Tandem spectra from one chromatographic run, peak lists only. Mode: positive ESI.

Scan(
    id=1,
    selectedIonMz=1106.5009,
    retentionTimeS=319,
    mzs=[1106.512, 992.919, 992.422, 953.045, 910.890, 863.338, 834.450, 831.383, 777.412, 731.425, 608.324, 461.375, 455.313, 392.219, 359.135, 302.119, 279.093, 260.106, 230.156, 229.154, 228.138, 215.138, 187.143, 169.095, 159.092, 136.077, 129.102, 104.054],
    intensities=[19, 16, 14, 14, 15, 14, 14, 20, 13, 18, 13, 38, 15, 24, 29, 22, 14, 16, 20, 100, 16, 17, 14, 17, 14, 21, 17, 14]
)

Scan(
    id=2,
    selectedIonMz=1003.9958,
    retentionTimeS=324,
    mzs=[1004.001, 1001.589, 897.436, 896.943, 872.398, 592.315, 571.308, 493.277, 475.392, 461.369, 442.276, 395.220, 394.206, 280.166, 266.159, 221.126, 214.119, 211.143, 201.121, 201.087, 199.109, 181.097, 173.092, 167.082, 155.082, 129.102, 120.080, 110.070],
    intensities=[43, 30, 65, 55, 32, 34, 32, 49, 32, 51, 41, 33, 70, 44, 32, 38, 67, 31, 39, 54, 57, 52, 58, 34, 32, 100, 60, 33]
)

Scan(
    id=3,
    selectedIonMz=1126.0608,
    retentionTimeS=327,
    mzs=[1126.067, 1124.319, 1124.056, 1117.687, 1107.101, 1102.072, 976.509, 911.967, 794.894, 743.884, 675.321, 378.184, 373.182, 303.132, 302.133, 284.119, 266.161, 231.118, 221.128, 203.139, 201.087, 173.129, 173.092, 172.104, 130.105, 129.102, 120.081, 110.071],
    intensities=[35, 35, 51, 31, 26, 29, 27, 26, 29, 31, 26, 28, 33, 29, 38, 38, 41, 35, 50, 33, 63, 52, 59, 28, 32, 100, 42, 38]
)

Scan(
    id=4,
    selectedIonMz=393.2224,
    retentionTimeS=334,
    mzs=[393.223, 378.070, 377.226, 375.206, 374.243, 373.255, 355.259, 337.203, 321.245, 320.253, 304.951, 254.193, 215.190, 204.047, 200.150, 194.121, 186.130, 182.091, 175.147, 173.129, 170.999, 170.063, 165.088, 161.131, 153.072, 149.025, 147.118, 99.987],
    intensities=[100, 13, 21, 12, 15, 17, 18, 16, 13, 12, 14, 13, 12, 19, 17, 18, 17, 15, 21, 14, 16, 12, 14, 31, 12, 20, 13, 12]
)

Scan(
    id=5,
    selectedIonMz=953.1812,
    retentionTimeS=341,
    mzs=[853.181, 784.404, 754.935, 723.860, 711.379, 584.309, 557.387, 545.338, 516.278, 487.332, 457.244, 454.229, 276.135, 260.196, 233.159, 226.118, 215.142, 185.090, 184.108, 183.145, 173.129, 169.093, 155.082, 147.115, 136.073, 129.101, 120.081, 110.069],
    intensities=[23, 31, 33, 24, 25, 25, 25, 25, 35, 31, 23, 25, 28, 26, 23, 30, 39, 29, 23, 34, 25, 36, 23, 33, 35, 100, 45, 37]
)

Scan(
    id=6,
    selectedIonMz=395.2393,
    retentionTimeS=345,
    mzs=[395.240, 393.226, 391.390, 379.243, 378.222, 378.198, 377.238, 375.214, 358.236, 345.135, 331.221, 327.253, 315.234, 286.001, 272.128, 243.167, 230.172, 189.039, 185.084, 176.111, 159.119, 157.099, 141.106, 130.999, 120.097, 111.079, 107.084, 98.975],
    intensities=[100, 24, 11, 16, 15, 20, 13, 19, 11, 12, 11, 12, 16, 11, 20, 11, 11, 10, 15, 17, 11, 12, 11, 14, 12, 10, 20, 24]
)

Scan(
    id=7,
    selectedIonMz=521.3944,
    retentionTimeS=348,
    mzs=[519.412, 503.386, 485.376, 467.311, 465.299, 455.301, 438.310, 437.302, 239.183, 229.162, 203.143, 199.145, 197.134, 187.150, 185.133, 183.116, 175.148, 173.131, 161.129, 160.121, 159.116, 145.102, 135.082, 131.117, 123.112, 121.098, 119.084, 114.088],
    intensities=[92, 46, 60, 50, 57, 57, 49, 91, 50, 62, 60, 46, 44, 71, 51, 48, 64, 100, 46, 53, 73, 81, 52, 68, 50, 50, 56, 44]
)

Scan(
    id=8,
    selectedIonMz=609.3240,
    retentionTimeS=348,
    mzs=[607.296, 563.348, 484.245, 455.749, 424.259, 394.190, 384.169, 375.297, 356.132, 303.172, 288.143, 264.128, 240.125, 231.103, 229.134, 221.144, 203.133, 185.087, 182.084, 181.101, 180.102, 177.193, 177.125, 159.114, 145.096, 129.100, 120.080, 110.068],
    intensities=[21, 20, 14, 13, 13, 13, 18, 13, 20, 49, 14, 18, 17, 14, 13, 18, 15, 26, 15, 18, 100, 15, 14, 20, 19, 22, 40, 17]
)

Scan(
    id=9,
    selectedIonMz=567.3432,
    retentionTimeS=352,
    mzs=[567.349, 565.368, 550.346, 549.344, 532.328, 531.319, 527.315, 525.317, 513.323, 471.295, 470.292, 435.180, 427.213, 372.288, 354.278, 337.253, 227.150, 162.036, 161.044, 160.042, 129.103, 114.035],
    intensities=[21, 6, 4, 6, 5, 8, 4, 8, 3, 3, 6, 3, 4, 4, 17, 7, 3, 5, 11, 100, 4, 8]
)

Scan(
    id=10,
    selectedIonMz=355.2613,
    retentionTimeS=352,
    mzs=[355.256, 353.221, 294.247, 245.140, 227.178, 226.168, 225.162, 221.150, 219.060, 216.139, 208.141, 202.218, 201.156, 200.198, 197.129, 173.130, 157.097, 156.074, 153.094, 149.131, 147.112, 145.099, 143.083, 133.100, 131.082, 121.099, 119.083, 105.068],
    intensities=[100, 56, 47, 30, 37, 34, 38, 52, 34, 44, 32, 77, 58, 79, 31, 40, 71, 41, 31, 40, 43, 65, 32, 68, 64, 32, 86, 95]
)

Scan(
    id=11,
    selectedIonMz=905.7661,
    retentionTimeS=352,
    mzs=[905.756, 871.444, 757.434, 756.423, 556.329, 378.710, 326.165, 304.153, 271.181, 229.132, 228.133, 223.110, 201.118, 186.122, 186.086, 183.149, 183.113, 175.119, 173.056, 171.111, 159.089, 143.119, 136.075, 130.065, 129.101, 129.065, 120.079, 110.071],
    intensities=[37, 40, 48, 100, 25, 25, 25, 30, 27, 38, 92, 25, 53, 26, 25, 44, 30, 26, 26, 26, 59, 26, 77, 26, 98, 41, 62, 39]
)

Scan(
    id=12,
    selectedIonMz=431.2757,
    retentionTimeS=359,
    mzs=[431.275, 429.250, 415.224, 414.225, 411.225, 395.189, 393.202, 388.290, 377.166, 372.227, 355.255, 347.662, 313.207, 295.220, 288.128, 270.117, 244.125, 242.119, 227.137, 212.151, 211.138, 189.156, 181.023, 173.131, 171.109, 162.110, 157.100, 143.087],
    intensities=[100, 22, 10, 8, 14, 8, 10, 11, 8, 14, 10, 9, 9, 8, 13, 10, 8, 10, 11, 10, 20, 10, 8, 13, 13, 23, 11, 8]
)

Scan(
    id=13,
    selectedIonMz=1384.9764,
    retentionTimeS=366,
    mzs=[1343.691, 925.485, 737.842, 723.149, 722.875, 694.864, 694.355, 694.114, 687.614, 687.106, 666.089, 655.073, 555.685, 550.482, 550.092, 546.480, 546.282, 353.243, 320.137, 219.111, 191.119, 187.106, 185.167, 169.092, 136.074, 129.100, 120.079, 110.069],
    intensities=[20, 24, 21, 19, 20, 25, 31, 21, 30, 21, 25, 19, 19, 19, 35, 40, 26, 20, 19, 20, 38, 100, 21, 24, 25, 39, 57, 33]
)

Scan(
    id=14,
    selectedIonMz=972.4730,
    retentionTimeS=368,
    mzs=[972.472, 968.550, 760.402, 539.285, 459.185, 415.201, 388.155, 355.230, 343.160, 331.197, 330.140, 308.086, 293.099, 277.118, 259.094, 249.123, 234.107, 228.097, 223.108, 187.105, 169.098, 159.076, 147.074, 143.112, 136.074, 132.101, 129.102, 120.079],
    intensities=[74, 28, 27, 26, 24, 23, 22, 21, 31, 25, 22, 22, 28, 24, 22, 26, 27, 26, 46, 27, 32, 24, 39, 26, 68, 22, 90, 100]
)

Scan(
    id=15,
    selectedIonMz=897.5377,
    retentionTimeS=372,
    mzs=[489.316, 391.284, 375.280, 374.276, 373.273, 357.268, 356.265, 355.262, 337.252],
    intensities=[3, 3, 5, 23, 90, 4, 24, 100, 4]
)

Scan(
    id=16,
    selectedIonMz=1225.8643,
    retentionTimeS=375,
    mzs=[818.583, 817.578, 409.291, 392.288, 391.282, 375.279, 374.276, 373.273, 356.265, 355.263, 343.262, 337.251],
    intensities=[5, 6, 5, 5, 16, 3, 28, 100, 21, 83, 3, 6]
)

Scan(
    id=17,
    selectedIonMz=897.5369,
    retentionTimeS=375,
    mzs=[391.281, 375.278, 374.276, 373.273, 357.268, 356.265, 355.263, 337.252],
    intensities=[4, 3, 24, 86, 4, 30, 100, 7]
)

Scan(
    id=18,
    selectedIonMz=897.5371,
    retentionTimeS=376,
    mzs=[487.304, 391.285, 375.279, 374.276, 373.273, 357.267, 356.265, 355.262, 337.251],
    intensities=[4, 3, 4, 24, 86, 5, 32, 100, 5]
)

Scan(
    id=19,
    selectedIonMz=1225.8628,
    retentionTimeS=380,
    mzs=[818.584, 817.578, 392.283, 391.283, 389.266, 375.279, 374.276, 373.272, 371.259, 356.264, 355.262, 353.245, 337.251, 136.075],
    intensities=[4, 4, 5, 18, 8, 3, 28, 100, 5, 16, 52, 8, 11, 3]
)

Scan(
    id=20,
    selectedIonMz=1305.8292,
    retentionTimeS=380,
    mzs=[800.568, 799.569, 798.544, 797.547, 431.278, 391.284, 389.264, 375.279, 374.275, 373.273, 356.265, 355.261, 159.092, 129.102],
    intensities=[4, 9, 3, 5, 3, 13, 6, 5, 24, 100, 11, 38, 4, 3]
)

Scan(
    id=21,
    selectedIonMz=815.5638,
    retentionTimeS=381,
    mzs=[407.274, 391.281, 390.270, 389.267, 374.276, 373.272, 372.261, 371.257, 356.265, 355.262, 354.249, 353.246, 343.264, 338.257, 337.251, 336.241, 335.235, 319.243, 317.225, 297.183, 271.167, 253.155, 245.152, 161.133, 159.116, 159.091, 129.102, 110.070],
    intensities=[4, 9, 10, 27, 14, 85, 7, 34, 24, 100, 21, 64, 4, 3, 16, 3, 20, 4, 5, 3, 10, 3, 11, 4, 5, 3, 6, 4]
)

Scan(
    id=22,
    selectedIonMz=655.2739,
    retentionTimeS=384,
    mzs=[655.273, 641.418, 596.259, 539.241, 490.274, 471.277, 451.277, 430.247, 429.253, 363.240, 355.260, 345.183, 323.181, 289.207, 221.141, 219.106, 215.142, 201.125, 199.147, 197.126, 180.106, 167.076, 147.116, 136.072, 129.103, 126.008, 120.079, 110.069],
    intensities=[100, 4, 5, 4, 4, 4, 4, 4, 4, 4, 6, 4, 4, 4, 3, 3, 4, 4, 4, 7, 5, 4, 5, 4, 5, 3, 4, 5]
)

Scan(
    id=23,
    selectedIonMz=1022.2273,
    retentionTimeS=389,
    mzs=[818.586, 817.569, 393.289, 392.286, 391.282, 375.276, 374.276, 373.272, 357.269, 356.265, 355.262, 338.253, 337.248, 159.116, 136.074, 120.079],
    intensities=[3, 4, 3, 15, 70, 4, 27, 100, 4, 14, 69, 3, 12, 3, 5, 4]
)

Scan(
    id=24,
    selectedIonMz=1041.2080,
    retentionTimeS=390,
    mzs=[844.193, 701.370, 678.848, 633.912, 633.411, 632.913, 632.411, 623.906, 594.320, 554.344, 373.275, 355.268, 291.131, 254.146, 242.107, 201.120, 201.089, 197.127, 185.130, 183.147, 173.090, 169.095, 159.092, 136.074, 130.072, 129.100, 120.080, 110.070],
    intensities=[20, 17, 17, 18, 42, 88, 100, 18, 17, 25, 24, 18, 17, 18, 17, 17, 29, 35, 32, 22, 17, 26, 31, 72, 20, 55, 42, 18]
)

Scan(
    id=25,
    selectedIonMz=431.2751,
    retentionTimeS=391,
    mzs=[431.275, 429.226, 386.285, 356.266, 355.256, 335.232, 292.223, 287.125, 271.104, 268.107, 255.212, 219.168, 216.053, 202.084, 194.057, 193.038, 184.072, 180.098, 177.161, 176.203, 173.126, 159.086, 155.063, 135.110, 133.100, 107.085, 105.069, 65.906],
    intensities=[100, 6, 8, 9, 8, 5, 5, 5, 7, 5, 5, 5, 5, 5, 5, 5, 5, 5, 8, 5, 7, 5, 6, 5, 5, 15, 6, 6]
)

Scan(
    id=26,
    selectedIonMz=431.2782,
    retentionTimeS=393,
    mzs=[431.275, 429.268, 413.268, 391.803, 391.256, 337.249, 323.118, 309.163, 298.840, 267.212, 263.081, 255.098, 253.194, 227.145, 221.082, 205.154, 203.081, 192.113, 187.145, 177.140, 173.082, 166.092, 161.993, 161.119, 156.105, 144.077, 130.016, 97.062],
    intensities=[100, 13, 15, 10, 9, 13, 8, 10, 10, 8, 9, 8, 12, 8, 8, 9, 9, 8, 9, 9, 10, 14, 8, 8, 8, 13, 8, 8]
)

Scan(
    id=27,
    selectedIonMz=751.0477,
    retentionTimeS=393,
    mzs=[680.291, 648.352, 647.347, 639.287, 548.273, 530.275, 419.239, 392.182, 367.219, 316.138, 286.153, 263.104, 242.151, 222.128, 201.123, 186.131, 185.095, 171.111, 169.135, 159.091, 157.135, 156.098, 146.089, 143.116, 141.066, 136.075, 129.104, 120.080],
    intensities=[21, 21, 26, 21, 36, 25, 30, 23, 21, 22, 22, 21, 25, 21, 32, 22, 21, 26, 36, 31, 22, 23, 24, 32, 22, 44, 100, 47]
)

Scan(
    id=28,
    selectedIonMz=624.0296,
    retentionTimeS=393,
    mzs=[622.028, 558.013, 540.004, 477.988, 393.969],
    intensities=[100, 5, 12, 6, 3]
)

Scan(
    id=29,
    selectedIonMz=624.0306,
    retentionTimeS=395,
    mzs=[622.028, 558.013, 540.004, 477.987],
    intensities=[100, 5, 12, 5]
)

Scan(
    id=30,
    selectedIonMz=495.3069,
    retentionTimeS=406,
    mzs=[495.305, 476.282, 475.306, 465.254, 446.819, 445.227, 439.299, 437.307, 435.277, 435.246, 417.241, 369.238, 356.264, 355.273, 257.190, 255.142, 243.166, 190.069, 189.161, 187.148, 174.134, 161.133, 159.116, 157.101, 149.130, 147.115, 145.103, 102.916],
    intensities=[100, 7, 4, 4, 5, 6, 3, 4, 3, 3, 7, 5, 4, 11, 4, 3, 4, 3, 4, 6, 4, 4, 5, 5, 4, 4, 7, 3]
)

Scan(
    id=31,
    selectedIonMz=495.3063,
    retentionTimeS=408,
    mzs=[495.304, 483.263, 476.275, 466.780, 465.246, 447.241, 435.237, 418.241, 387.219, 356.262, 355.260, 245.149, 221.150, 191.144, 190.144, 189.118, 181.125, 177.124, 171.109, 163.142, 161.125, 159.115, 147.117, 135.119, 121.101, 110.069, 107.086, 105.065],
    intensities=[100, 9, 18, 13, 13, 17, 9, 10, 9, 13, 20, 11, 10, 10, 10, 9, 9, 9, 9, 12, 10, 12, 12, 12, 11, 13, 12, 11]
)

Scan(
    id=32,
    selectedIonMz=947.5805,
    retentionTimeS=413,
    mzs=[541.304, 540.298, 539.295, 439.319, 432.278, 431.275, 427.316, 355.264, 213.088, 189.164, 183.151, 173.088, 159.090, 136.074, 129.102, 120.080, 110.069],
    intensities=[8, 32, 100, 4, 10, 33, 4, 5, 4, 4, 3, 3, 5, 7, 13, 14, 4]
)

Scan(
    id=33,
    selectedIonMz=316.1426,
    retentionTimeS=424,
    mzs=[258.069, 256.143, 242.076, 240.054, 232.127, 225.068, 224.059, 223.041, 222.043, 215.125, 206.049, 204.032, 203.144, 192.072, 181.102, 180.102, 178.051, 173.126, 171.111, 166.089, 160.048, 138.090, 136.113, 132.010, 124.076, 121.089, 120.079, 107.083],
    intensities=[9, 11, 15, 24, 10, 8, 26, 11, 37, 9, 17, 39, 9, 9, 15, 100, 11, 8, 9, 10, 9, 16, 10, 13, 8, 11, 20, 11]
)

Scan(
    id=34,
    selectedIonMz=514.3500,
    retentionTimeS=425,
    mzs=[514.350, 512.334, 511.300, 496.712, 494.320, 484.343, 465.257, 431.249, 387.048, 379.307, 350.147, 349.135, 347.132, 341.206, 329.118, 304.172, 303.170, 286.994, 227.145, 221.157, 206.049, 201.121, 181.107, 180.101, 175.114, 159.115, 147.115, 121.103],
    intensities=[100, 64, 5, 3, 5, 4, 4, 6, 3, 3, 3, 3, 10, 3, 5, 3, 4, 3, 3, 3, 3, 3, 3, 20, 3, 3, 4, 3]
)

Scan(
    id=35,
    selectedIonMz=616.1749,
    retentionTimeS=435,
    mzs=[616.174, 614.443, 614.178, 601.155, 592.303, 591.313, 580.277, 563.324, 560.167, 559.165, 558.252, 558.164, 557.160, 556.164, 555.164, 543.145, 520.274, 509.274, 499.147, 498.143, 484.257, 390.167, 376.251, 325.150, 313.148, 225.125, 202.079, 148.013],
    intensities=[100, 2, 8, 2, 2, 2, 2, 2, 2, 4, 2, 18, 44, 2, 4, 2, 2, 2, 2, 3, 2, 1, 1, 3, 4, 2, 2, 2]
)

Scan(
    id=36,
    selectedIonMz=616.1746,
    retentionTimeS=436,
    mzs=[616.175, 614.179, 559.164, 558.164, 557.161, 556.166, 555.165, 543.144, 502.259, 499.152, 498.145, 371.292, 325.144, 313.150, 230.040, 202.082, 148.003],
    intensities=[100, 8, 4, 22, 42, 2, 5, 2, 1, 2, 5, 1, 1, 2, 1, 2, 2]
)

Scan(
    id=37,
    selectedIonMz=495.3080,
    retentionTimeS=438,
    mzs=[495.308, 493.285, 479.276, 465.249, 462.269, 447.226, 441.811, 439.328, 409.309, 363.218, 313.134, 310.172, 295.266, 277.201, 256.123, 230.118, 227.106, 219.210, 219.104, 187.141, 173.136, 150.146, 149.094, 148.124, 147.112, 141.064, 135.122, 96.045],
    intensities=[100, 11, 11, 10, 15, 12, 10, 17, 10, 10, 14, 11, 10, 10, 10, 10, 10, 11, 10, 10, 12, 9, 20, 13, 11, 10, 15, 11]
)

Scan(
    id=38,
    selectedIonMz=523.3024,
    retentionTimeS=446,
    mzs=[523.302, 520.332, 513.227, 506.305, 505.290, 481.289, 461.290, 457.394, 431.236, 427.278, 373.196, 339.259, 337.160, 289.183, 272.154, 252.150, 242.052, 229.168, 218.156, 215.142, 214.159, 213.127, 193.129, 165.168, 161.132, 159.115, 145.102, 139.076],
    intensities=[100, 5, 4, 7, 5, 7, 7, 4, 6, 5, 5, 4, 7, 4, 5, 5, 5, 6, 5, 6, 6, 4, 4, 5, 4, 6, 6, 4]
)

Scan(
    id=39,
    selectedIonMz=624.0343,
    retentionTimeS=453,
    mzs=[624.031, 622.028, 558.014, 540.006, 477.988, 455.987],
    intensities=[4, 100, 5, 13, 5, 3]
)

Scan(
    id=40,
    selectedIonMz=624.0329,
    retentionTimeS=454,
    mzs=[624.031, 622.028, 558.015, 540.006, 477.989, 475.992],
    intensities=[3, 100, 5, 13, 6, 3]
)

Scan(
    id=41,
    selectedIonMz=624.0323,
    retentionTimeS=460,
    mzs=[622.028, 558.017, 540.005, 477.989, 475.992, 455.986],
    intensities=[100, 5, 12, 6, 4, 3]
)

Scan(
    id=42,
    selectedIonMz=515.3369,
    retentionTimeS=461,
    mzs=[515.333, 513.335, 512.330, 506.832, 498.295, 478.799, 477.287, 464.830, 455.230, 453.237, 452.267, 448.245, 447.244, 431.235, 430.229, 429.231, 411.209, 408.794, 359.031, 340.152, 291.224, 233.156, 185.062, 184.074, 175.149, 173.134, 161.134, 120.079],
    intensities=[41, 30, 23, 14, 17, 19, 14, 15, 16, 13, 14, 19, 19, 24, 19, 28, 23, 20, 13, 15, 14, 13, 13, 100, 14, 19, 20, 14]
)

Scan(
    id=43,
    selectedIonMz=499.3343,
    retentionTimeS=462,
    mzs=[499.337, 497.321, 483.311, 479.310, 462.274, 419.301, 413.261, 411.333, 410.844, 396.322, 395.255, 357.238, 260.155, 241.197, 227.139, 213.158, 205.159, 201.168, 193.158, 189.165, 187.112, 185.134, 184.072, 183.115, 175.170, 173.134, 161.138, 98.941],
    intensities=[100, 38, 14, 19, 13, 18, 17, 24, 14, 13, 12, 14, 12, 24, 16, 16, 15, 13, 15, 20, 15, 12, 16, 12, 13, 13, 14, 12]
)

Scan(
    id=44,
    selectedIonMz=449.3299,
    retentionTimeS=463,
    mzs=[449.332, 447.302, 429.227, 400.762, 373.274, 355.256, 309.250, 290.222, 289.213, 283.204, 273.140, 272.216, 271.202, 269.224, 258.124, 254.196, 253.194, 229.237, 227.178, 203.138, 187.145, 173.137, 161.126, 159.116, 149.144, 145.098, 135.112, 95.097],
    intensities=[100, 11, 11, 9, 14, 10, 12, 14, 50, 10, 11, 10, 54, 19, 9, 14, 67, 10, 12, 9, 13, 18, 12, 11, 17, 12, 10, 12]
)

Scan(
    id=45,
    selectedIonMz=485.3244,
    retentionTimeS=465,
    mzs=[485.331, 483.323, 467.317, 439.314, 403.297, 337.253, 259.165, 245.153, 233.148, 231.136, 205.119, 203.143, 199.148, 189.124, 187.149, 185.132, 175.148, 173.131, 171.115, 161.133, 159.116, 149.132, 149.096, 145.100, 135.115, 121.099, 119.086, 109.100],
    intensities=[60, 40, 49, 70, 52, 53, 53, 40, 65, 85, 42, 42, 100, 61, 51, 96, 80, 42, 48, 59, 49, 48, 100, 50, 50, 48, 44, 48]
)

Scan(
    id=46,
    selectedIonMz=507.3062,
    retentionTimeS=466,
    mzs=[507.307, 476.827, 471.308, 468.298, 464.771, 454.322, 441.326, 439.254, 407.258, 403.168, 395.263, 381.287, 358.195, 353.180, 343.087, 339.272, 331.773, 282.736, 263.168, 221.981, 207.175, 188.140, 187.146, 176.112, 149.129, 147.118, 147.087, 100.071],
    intensities=[100, 7, 7, 8, 7, 7, 7, 7, 7, 7, 8, 7, 7, 14, 8, 7, 7, 7, 9, 10, 7, 7, 8, 7, 20, 7, 7, 8]
)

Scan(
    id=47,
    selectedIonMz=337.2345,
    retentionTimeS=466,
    mzs=[337.234, 307.116, 302.160, 264.141, 259.171, 256.150, 255.140, 251.146, 250.186, 246.006, 241.135, 233.153, 233.044, 231.051, 229.114, 225.152, 219.134, 216.134, 212.109, 205.061, 199.049, 188.110, 174.076, 161.055, 143.038, 119.084, 107.912, 107.084],
    intensities=[100, 11, 9, 12, 12, 9, 12, 9, 9, 12, 15, 9, 9, 9, 10, 18, 9, 9, 9, 14, 11, 9, 9, 11, 14, 19, 11, 11]
)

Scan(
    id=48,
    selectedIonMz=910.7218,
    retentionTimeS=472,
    mzs=[910.720, 603.281, 538.275, 438.183, 437.193, 357.278, 357.184, 324.188, 323.144, 301.128, 284.120, 258.156, 240.132, 240.096, 227.100, 209.091, 203.069, 199.181, 197.129, 187.144, 185.160, 183.148, 159.090, 137.078, 136.075, 129.102, 120.080, 110.070],
    intensities=[100, 6, 8, 5, 10, 7, 6, 6, 6, 6, 6, 5, 6, 5, 5, 6, 5, 5, 5, 8, 5, 8, 9, 6, 10, 17, 22, 11]
)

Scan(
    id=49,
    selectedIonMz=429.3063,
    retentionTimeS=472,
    mzs=[429.304, 427.308, 411.283, 395.222, 392.198, 357.279, 306.726, 302.229, 297.253, 269.181, 255.260, 254.892, 241.072, 237.096, 233.149, 225.140, 218.206, 211.213, 209.107, 175.155, 161.127, 156.982, 149.130, 149.106, 145.103, 135.113, 133.099, 119.087],
    intensities=[100, 17, 15, 33, 15, 35, 16, 17, 18, 15, 22, 15, 14, 16, 15, 15, 15, 17, 17, 15, 20, 15, 22, 16, 24, 20, 17, 18]
)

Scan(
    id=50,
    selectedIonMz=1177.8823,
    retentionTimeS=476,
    mzs=[787.597, 786.595, 785.591, 767.579, 393.299, 376.292, 375.290, 359.285, 358.283, 357.281, 339.268],
    intensities=[4, 14, 27, 4, 4, 8, 34, 5, 48, 100, 10]
)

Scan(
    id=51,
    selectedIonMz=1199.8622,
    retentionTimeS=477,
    mzs=[808.575, 807.572, 433.292, 416.285, 415.283, 413.266],
    intensities=[8, 17, 8, 22, 100, 4]
)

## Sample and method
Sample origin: Mus musculus
MS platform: maXis
Preparation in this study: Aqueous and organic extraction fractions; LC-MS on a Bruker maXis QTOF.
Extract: aqueous
Study: Mouse dataset
Tags: Mouse
Repository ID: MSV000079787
